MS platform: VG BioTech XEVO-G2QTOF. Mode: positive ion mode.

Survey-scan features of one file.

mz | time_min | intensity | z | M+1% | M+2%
332.132 | 1.60 | 1.2e2 | - | - | -
437.981 | 1.61 | 3.1e2 | - | - | -
98.985 | 1.61 | 1.5e2 | - | - | -
202.177 | 1.61 | 1.1e2 | - | - | -
161.967 | 1.61 | 1.1e2 | - | - | -
169.977 | 1.61 | 1.1e2 | - | - | -
142.085 | 1.62 | 1.5e2 | - | - | -
96.959 | 1.62 | 1.1e2 | - | - | -
344.088 | 1.62 | 3.3e2 | - | - | -
188.096 | 1.62 | 2.1e2 | - | - | -
210.935 | 1.62 | 1.6e2 | - | - | -
186.958 | 1.62 | 1.4e2 | - | - | -
256.132 | 1.62 | 1.3e2 | - | - | -
202.952 | 1.63 | 4.5e2 | - | - | -
138.091 | 1.63 | 4.7e2 | - | - | -
118.941 | 1.64 | 1.1e2 | - | - | -
393.979 | 1.64 | 2.0e2 | - | - | -
184.987 | 1.64 | 1.3e2 | - | - | -
182.962 | 1.64 | 1.1e2 | - | - | -
153.039 | 1.64 | 1.4e2 | - | - | -
182.984 | 1.65 | 1.8e2 | - | - | -
437.980 | 1.65 | 1.3e2 | - | - | -
98.984 | 1.68 | 1.8e2 | - | - | -
241.159 | 1.69 | 2.9e2 | - | - | -
145.928 | 1.69 | 1.2e2 | - | - | -
147.023 | 1.69 | 1.1e2 | - | - | -
202.949 | 1.69 | 3.3e2 | - | - | -
227.134 | 1.69 | 1.1e2 | - | - | -
135.940 | 1.69 | 1.4e2 | - | - | -
277.060 | 1.69 | 1.3e2 | - | - | -
186.955 | 1.70 | 2.6e2 | - | - | -
159.964 | 1.70 | 1.6e2 | - | - | -
292.023 | 1.70 | 1.6e2 | - | - | -
113.963 | 1.71 | 1.8e2 | - | - | -
189.038 | 1.71 | 1.1e2 | - | - | -
184.982 | 1.71 | 1.1e2 | - | - | -
158.116 | 1.71 | 2.2e2 | - | - | -
186.962 | 1.71 | 1.4e2 | - | - | -
275.989 | 1.71 | 1.1e2 | - | - | -
190.069 | 1.71 | 2.7e2 | - | - | -
118.943 | 1.71 | 1.2e2 | - | - | -
174.077 | 1.71 | 1.1e2 | - | - | -
344.092 | 1.72 | 2.0e2 | - | - | -
291.955 | 1.72 | 1.8e2 | - | - | -
151.036 | 1.72 | 1.4e2 | - | - | -
145.049 | 1.72 | 2.2e2 | - | - | -
278.122 | 1.72 | 1.5e2 | - | - | -
148.061 | 1.73 | 1.5e2 | - | - | -
292.020 | 1.74 | 2.4e2 | - | - | -
190.073 | 1.74 | 2.1e2 | - | - | -
234.108 | 1.74 | 1.1e2 | - | - | -
116.070 | 1.75 | 1.8e2 | - | - | -
202.143 | 1.76 | 3.4e2 | - | - | -
127.038 | 1.76 | 2.3e2 | - | - | -
188.090 | 1.76 | 1.4e2 | - | - | -
277.068 | 1.77 | 3.8e2 | - | - | -
142.121 | 1.77 | 3.2e2 | - | - | -
292.024 | 1.77 | 2.9e2 | - | - | -
333.130 | 1.77 | 1.2e2 | - | - | -
376.197 | 1.78 | 3.4e2 | - | - | -
251.638 | 1.78 | 3.3e2 | - | - | -
101.021 | 1.78 | 2.4e2 | - | - | -
139.001 | 1.78 | 2.2e2 | - | - | -
242.628 | 1.78 | 1.3e2 | - | - | -
242.062 | 1.78 | 1.2e2 | - | - | -
206.084 | 1.78 | 1.1e2 | - | - | -
136.072 | 1.78 | 1.1e2 | - | - | -
321.090 | 1.78 | 1.1e2 | - | - | -
242.140 | 1.79 | 3.8e2 | - | - | -
420.231 | 1.79 | 3.0e2 | - | - | -
136.076 | 1.79 | 2.1e2 | - | - | -
170.040 | 1.79 | 1.8e2 | - | - | -
203.083 | 1.79 | 1.6e2 | - | - | -
170.046 | 1.80 | 2.0e2 | - | - | -
174.123 | 1.83 | 3.8e2 | - | - | -
146.164 | 1.83 | 3.7e2 | - | - | -
415.211 | 1.83 | 3.1e2 | - | - | -
176.092 | 1.83 | 2.7e2 | - | - | -
432.225 | 1.83 | 2.5e2 | - | - | -
307.079 | 1.83 | 2.0e2 | - | - | -
416.190 | 1.83 | 1.7e2 | - | - | -
142.051 | 1.83 | 1.6e2 | - | - | -
388.198 | 1.83 | 1.6e2 | - | - | -
130.087 | 1.83 | 1.5e2 | - | - | -
305.088 | 1.83 | 1.2e2 | - | - | -
198.151 | 1.84 | 2.3e2 | - | - | -
322.106 | 1.84 | 1.1e2 | - | - | -
158.080 | 1.84 | 1.1e2 | - | - | -
268.107 | 1.85 | 3.5e2 | - | - | -
432.214 | 1.85 | 2.6e2 | - | - | -
226.074 | 1.85 | 2.3e2 | - | - | -
186.956 | 1.86 | 3.1e2 | - | - | -
189.123 | 1.86 | 2.5e2 | - | - | -
268.102 | 1.86 | 2.1e2 | - | - | -
322.099 | 1.86 | 1.8e2 | - | - | -
184.985 | 1.86 | 1.6e2 | - | - | -
167.070 | 1.87 | 4.3e2 | - | - | -
306.097 | 1.87 | 1.2e2 | - | - | -
146.058 | 1.88 | 3.3e2 | - | - | -
147.030 | 1.88 | 1.1e2 | - | - | -
181.050 | 1.89 | 3.8e2 | - | - | -
128.950 | 1.89 | 3.5e2 | - | - | -
251.132 | 1.89 | 2.3e2 | - | - | -
230.154 | 1.89 | 1.4e2 | - | - | -
113.964 | 1.89 | 1.4e2 | - | - | -
477.130 | 1.89 | 1.1e2 | - | - | -
212.091 | 1.89 | 2.6e2 | - | - | -
133.106 | 1.89 | 2.5e2 | - | - | -
258.144 | 1.89 | 1.9e2 | - | - | -
514.224 | 1.89 | 1.8e2 | - | - | -
188.127 | 1.89 | 1.7e2 | - | - | -
292.136 | 1.89 | 1.5e2 | - | - | -
98.060 | 1.89 | 1.4e2 | - | - | -
508.239 | 1.90 | 2.0e2 | - | - | -
232.097 | 1.90 | 2.0e2 | - | - | -
125.061 | 1.90 | 1.6e2 | - | - | -
159.963 | 1.90 | 1.2e2 | - | - | -
364.236 | 1.91 | 4.1e2 | - | - | -
186.075 | 1.91 | 2.3e2 | - | - | -
242.154 | 1.91 | 1.8e2 | - | - | -
284.101 | 1.91 | 1.7e2 | - | - | -
227.096 | 1.91 | 1.2e2 | - | - | -
154.047 | 1.91 | 1.1e2 | - | - | -
184.981 | 1.91 | 1.1e2 | - | - | -
152.057 | 1.91 | 3.2e2 | - | - | -
127.041 | 1.91 | 1.7e2 | - | - | -
322.102 | 1.91 | 1.5e2 | - | - | -
186.953 | 1.92 | 2.5e2 | - | - | -
202.952 | 1.93 | 4.2e2 | - | - | -
139.039 | 1.93 | 2.2e2 | - | - | -
341.137 | 1.93 | 2.0e2 | - | - | -
200.165 | 1.93 | 1.9e2 | - | - | -
182.984 | 1.93 | 3.5e2 | - | - | -
184.983 | 1.93 | 1.4e2 | - | - | -
125.566 | 1.93 | 1.3e2 | - | - | -
115.041 | 1.93 | 1.2e2 | - | - | -
415.108 | 1.94 | 2.6e2 | - | - | -
249.127 | 1.94 | 2.6e2 | - | - | -
178.085 | 1.94 | 2.5e2 | - | - | -
165.057 | 1.94 | 2.2e2 | - | - | -
182.959 | 1.94 | 1.6e2 | - | - | -
174.540 | 1.94 | 1.3e2 | - | - | -
130.050 | 1.94 | 1.8e2 | - | - | -
186.962 | 1.94 | 1.6e2 | - | - | -
348.127 | 1.94 | 1.4e2 | - | - | -
326.151 | 1.94 | 1.2e2 | - | - | -
477.112 | 1.94 | 1.2e2 | - | - | -
158.117 | 1.97 | 3.7e2 | - | - | -
232.102 | 1.97 | 2.3e2 | - | - | -
283.169 | 1.97 | 2.3e2 | - | - | -
137.060 | 1.97 | 2.2e2 | - | - | -
151.038 | 1.97 | 2.2e2 | - | - | -
474.115 | 1.97 | 1.5e2 | - | - | -
138.090 | 1.98 | 4.7e2 | - | - | -
125.065 | 1.98 | 4.0e2 | - | - | -
291.084 | 1.98 | 3.0e2 | - | - | -
265.160 | 1.98 | 2.2e2 | - | - | -
183.070 | 1.98 | 1.4e2 | - | - | -
298.184 | 1.98 | 1.4e2 | - | - | -
249.120 | 1.99 | 3.3e2 | - | - | -
306.038 | 1.99 | 3.3e2 | - | - | -
138.094 | 1.99 | 2.5e2 | - | - | -
148.060 | 1.99 | 1.5e2 | - | - | -
188.095 | 1.99 | 1.1e2 | - | - | -
165.053 | 2.00 | 4.3e2 | - | - | -
123.043 | 2.00 | 1.8e2 | - | - | -
606.250 | 2.00 | 1.3e2 | - | - | -
211.057 | 2.01 | 4.7e2 | - | - | -
302.082 | 2.01 | 2.8e2 | - | - | -
171.991 | 2.01 | 2.4e2 | - | - | -
253.131 | 2.01 | 2.0e2 | - | - | -
129.139 | 2.01 | 1.8e2 | - | - | -
113.962 | 2.01 | 1.7e2 | - | - | -
387.123 | 2.01 | 1.2e2 | - | - | -
352.137 | 2.02 | 3.5e2 | - | - | -
260.065 | 2.02 | 1.4e2 | - | - | -
183.111 | 2.02 | 1.1e2 | - | - | -
144.104 | 2.02 | 1.1e2 | - | - | -
468.156 | 2.03 | 3.0e2 | - | - | -
254.158 | 2.03 | 2.3e2 | - | - | -
222.092 | 2.03 | 2.0e2 | - | - | -
166.089 | 2.04 | 1.7e2 | - | - | -
330.119 | 2.04 | 1.5e2 | - | - | -
319.055 | 2.04 | 1.3e2 | - | - | -
306.098 | 2.05 | 4.6e2 | - | - | -
145.049 | 2.05 | 3.5e2 | - | - | -
306.104 | 2.05 | 3.4e2 | - | - | -
371.154 | 2.05 | 2.7e2 | - | - | -
582.164 | 2.05 | 2.2e2 | - | - | -
166.086 | 2.05 | 2.1e2 | - | - | -
211.095 | 2.05 | 2.0e2 | - | - | -
110.021 | 2.05 | 1.5e2 | - | - | -
258.175 | 2.05 | 1.4e2 | - | - | -
139.002 | 2.05 | 1.2e2 | - | - | -
287.105 | 2.05 | 1.1e2 | - | - | -
163.060 | 2.06 | 2.0e2 | - | - | -
353.130 | 2.06 | 1.7e2 | - | - | -
182.988 | 2.06 | 1.7e2 | - | - | -
401.143 | 2.06 | 1.4e2 | - | - | -
318.038 | 2.07 | 4.7e2 | - | - | -
